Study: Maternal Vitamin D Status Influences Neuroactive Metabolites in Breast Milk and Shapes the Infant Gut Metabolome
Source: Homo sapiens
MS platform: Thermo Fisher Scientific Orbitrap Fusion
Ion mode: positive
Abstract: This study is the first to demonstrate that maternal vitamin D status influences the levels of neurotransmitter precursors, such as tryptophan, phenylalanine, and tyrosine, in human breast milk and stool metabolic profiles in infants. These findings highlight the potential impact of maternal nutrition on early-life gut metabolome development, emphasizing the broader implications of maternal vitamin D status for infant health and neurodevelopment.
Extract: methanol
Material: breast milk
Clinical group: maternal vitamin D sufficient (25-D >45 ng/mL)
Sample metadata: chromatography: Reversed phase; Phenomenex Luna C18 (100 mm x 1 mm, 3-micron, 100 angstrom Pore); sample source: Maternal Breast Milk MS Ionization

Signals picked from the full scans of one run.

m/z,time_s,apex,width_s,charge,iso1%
486.3865,1869,1.3e4,8,-,-
409.1834,1872,1.4e4,28,-,-
561.4180,1872,1.3e4,16,-,-
453.3937,1872,1.2e4,11,-,-
338.3417,1874,8.9e4,17,-,-
111.0203,1874,7.2e4,7,-,-
550.6282,1874,6.1e4,5,1,56
114.0914,1874,3.8e4,71,-,-
129.0546,1874,3.6e4,17,-,-
543.4075,1874,3.6e4,17,-,-
615.4646,1874,3.4e4,7,-,-
522.5969,1874,3.4e4,5,1,43
147.0652,1874,2.7e4,27,-,-
437.2357,1874,2.6e4,5,-,-
473.3839,1874,2.5e4,8,-,-
533.3868,1874,2.4e4,2,1,36
336.3261,1874,2.4e4,2,1,27
545.4233,1874,2.2e4,7,-,-
223.0637,1874,1.7e4,19,-,-
459.3857,1874,1.6e4,15,-,-
639.5554,1874,1.5e4,2,-,-
365.1573,1874,1.4e4,10,-,-
618.4828,1874,1.4e4,7,-,-
525.2879,1874,1.3e4,2,-,-
288.2897,1874,1.3e4,5,-,-
465.3936,1874,1.2e4,3,-,-
383.4076,1874,1.2e4,3,-,-
531.4075,1874,1.2e4,10,-,-
461.3294,1874,1.2e4,7,-,-
111.0203,1877,6.4e4,6,-,-
132.1020,1878,2.5e4,3,-,-
144.0655,1878,2.3e4,11,-,-
160.0968,1878,2.3e4,3,-,-
184.9856,1878,2.0e4,26,-,-
118.0863,1878,1.4e4,3,-,-
146.9803,1878,9.2e4,7,-,-
485.3838,1879,3.9e4,3,-,-
129.0546,1879,3.1e4,11,1,8
547.4390,1879,1.5e4,3,-,-
371.3008,1879,1.8e4,8,-,-
434.3011,1880,1.4e4,6,-,-
158.1539,1881,1.6e4,7,-,-
641.4780,1885,1.2e4,3,-,-
146.9803,1885,9.1e4,4,-,-
195.0877,1885,3.0e4,106,-,-
526.4827,1885,1.5e4,8,-,-
308.1878,1887,3.1e4,65,-,-
479.4006,1887,1.2e4,4,-,-
147.9311,1888,4.3e4,14,-,-
166.0975,1888,1.5e4,102,-,-
111.0205,1889,6.1e4,4,-,-
111.0203,1890,6.8e4,6,-,-
146.9803,1893,9.1e4,9,-,-
111.0203,1893,7.6e4,3,-,-
371.3006,1894,1.7e4,2,-,-
139.9879,1895,6.7e4,37,-,-
641.4780,1895,1.7e4,6,-,-
371.3003,1896,2.2e4,2,-,-
111.0203,1897,6.9e4,11,-,-
147.0652,1897,2.3e4,19,-,-
547.4389,1897,2.0e4,2,-,-
533.3868,1897,2.0e4,6,-,-
459.3856,1897,1.7e4,11,1,39
499.4184,1898,9.2e4,8,1,14
338.3417,1898,9.1e4,6,-,-
485.3837,1898,4.0e4,6,1,30
617.4802,1898,3.3e4,6,-,-
551.6316,1898,2.7e4,3,-,-
130.1591,1898,1.9e4,8,-,-
475.3755,1898,1.7e4,6,-,-
616.4668,1898,1.6e4,3,-,-
523.6003,1898,1.6e4,3,-,-
639.5549,1898,1.5e4,2,1,61
500.4123,1898,1.5e4,3,-,-
544.4097,1898,1.4e4,3,-,-
465.3936,1898,1.4e4,3,1,42
531.4075,1898,1.3e4,3,-,-
595.4055,1898,1.2e4,9,-,-
453.2096,1898,1.2e4,4,-,-
139.9879,1899,5.8e4,6,-,-
146.9803,1904,9.6e4,8,-,-
132.1019,1905,1.8e4,6,-,-
174.0761,1905,1.6e4,14,-,-
129.0546,1905,2.9e4,29,-,-
371.3008,1905,1.9e4,6,-,-
146.9803,1906,8.9e4,4,-,-
139.9879,1906,5.8e4,5,-,-
434.3011,1907,1.8e4,7,-,-
487.3756,1907,1.2e4,4,-,-
371.3001,1911,2.1e4,5,-,-
434.3007,1912,1.5e4,4,-,-
146.9803,1912,8.7e4,3,-,-
146.9803,1914,9.1e4,2,-,-
381.4091,1914,1.8e4,2,-,-
147.0652,1915,2.3e4,17,-,-
371.3006,1915,1.9e4,9,-,-
499.4184,1918,8.8e4,4,-,-
149.0233,1918,1.3e4,107,-,-
139.9879,1918,7.1e4,10,-,-
149.9308,1918,4.3e4,63,-,-
141.9833,1918,3.2e4,91,-,-
129.0546,1918,3.2e4,18,-,-
523.8727,1918,2.2e4,16,2,60
500.4122,1918,1.8e4,5,1,42
328.7011,1919,1.4e4,5,-,-
146.9803,1919,9.5e4,2,-,-
470.4202,1920,1.3e4,5,-,-
111.0203,1920,7.5e4,8,-,-
139.9879,1920,7.0e4,4,-,-
145.9855,1921,1.2e4,157,-,-
147.9311,1924,4.8e4,65,-,-
141.9833,1924,2.9e4,16,-,-
603.4823,1925,6.7e4,8,-,-
526.4827,1925,6.1e4,2,-,-
473.3839,1925,2.6e4,5,-,-
339.3451,1925,2.4e4,11,-,-
545.4233,1925,2.4e4,2,-,-
434.3010,1925,2.2e4,6,-,-
639.5554,1925,1.8e4,2,-,-
577.3949,1925,1.7e4,5,1,54
618.4824,1925,1.6e4,2,-,-
523.6003,1925,1.6e4,5,-,-
641.5706,1925,1.5e4,2,1,31
616.4675,1925,1.4e4,4,-,-
605.4261,1925,1.4e4,4,-,-
459.3949,1925,1.2e4,2,-,-
427.3612,1927,4.1e4,7,-,-
485.3837,1927,3.6e4,9,-,-
147.0652,1927,2.5e4,27,-,-
500.4214,1927,1.5e4,6,-,-
550.6282,1928,6.6e4,4,-,-
603.4919,1928,4.9e4,8,-,-
615.4644,1928,3.4e4,7,-,-
617.4802,1928,3.3e4,8,-,-
121.9662,1928,2.7e4,16,-,-
641.4778,1928,1.7e4,5,-,-
340.3574,1928,1.4e4,5,-,-
288.2896,1928,1.3e4,2,-,-
146.9803,1928,8.5e4,3,-,-
111.0203,1929,8.9e4,8,-,-
139.9879,1930,6.7e4,18,-,-
100.5100,1932,1.4e4,12,-,-
146.9803,1936,1.0e5,7,-,-
190.9573,1936,6.0e4,18,-,-
156.9907,1936,1.9e4,12,-,-
125.0903,1936,1.5e4,202,-,-
111.0203,1938,8.3e4,8,-,-
123.9644,1940,1.3e4,7,-,-
111.0203,1940,8.3e4,4,-,-
112.0180,1940,3.2e4,31,-,-
111.0205,1942,5.8e4,5,-,-
146.9803,1942,1.0e5,5,-,-
603.4821,1942,6.8e4,3,1,45
550.6282,1942,5.7e4,3,1,52
522.5969,1942,3.6e4,3,1,35
129.0546,1942,3.4e4,9,-,-
617.4802,1942,3.4e4,3,1,40
615.4646,1942,2.8e4,3,-,-
202.1802,1942,2.2e4,10,-,-
473.3838,1942,2.2e4,3,-,-
533.3868,1942,2.0e4,3,-,-
545.4231,1942,1.8e4,3,1,40
453.3937,1942,1.5e4,24,-,-
547.4390,1942,1.5e4,8,-,-
527.4859,1942,1.5e4,4,-,-
366.3731,1942,1.4e4,3,-,-
223.0637,1942,1.4e4,9,-,-
434.3009,1942,1.4e4,12,-,-
641.4777,1942,1.3e4,3,-,-
234.0972,1942,1.2e4,22,-,-
158.1540,1943,1.8e4,54,-,-
146.9803,1946,8.7e4,2,-,-
146.9803,1949,9.6e4,5,-,-
129.0546,1949,2.4e4,20,-,-
147.0652,1949,2.3e4,9,-,-
434.3009,1949,1.2e4,6,-,-
141.9833,1951,2.7e4,60,-,-
500.4121,1951,1.9e4,2,-,-
580.4648,1951,1.7e4,5,-,-
165.9910,1951,1.5e4,31,-,-
138.0174,1951,1.2e4,222,-,-
111.0203,1952,7.9e4,12,-,-
156.9907,1952,1.2e4,45,-,-
307.6914,1952,2.3e4,12,-,-
434.3013,1953,1.3e4,5,-,-
137.0249,1954,1.9e4,43,-,-
618.4205,1954,1.2e4,3,-,-
596.4879,1955,4.4e4,7,-,-
579.4614,1955,3.7e4,19,-,-
615.4646,1955,2.6e4,6,-,-
195.0877,1955,2.3e4,20,-,-
371.3008,1955,2.0e4,5,-,-
481.2616,1955,1.5e4,16,-,-
527.4862,1955,1.5e4,5,-,-
146.9803,1956,9.3e4,3,-,-
146.9803,1961,9.3e4,4,-,-
190.9573,1961,5.8e4,59,-,-
114.0914,1961,3.4e4,38,-,-
160.0968,1961,1.8e4,3,-,-
371.3009,1961,1.8e4,7,-,-
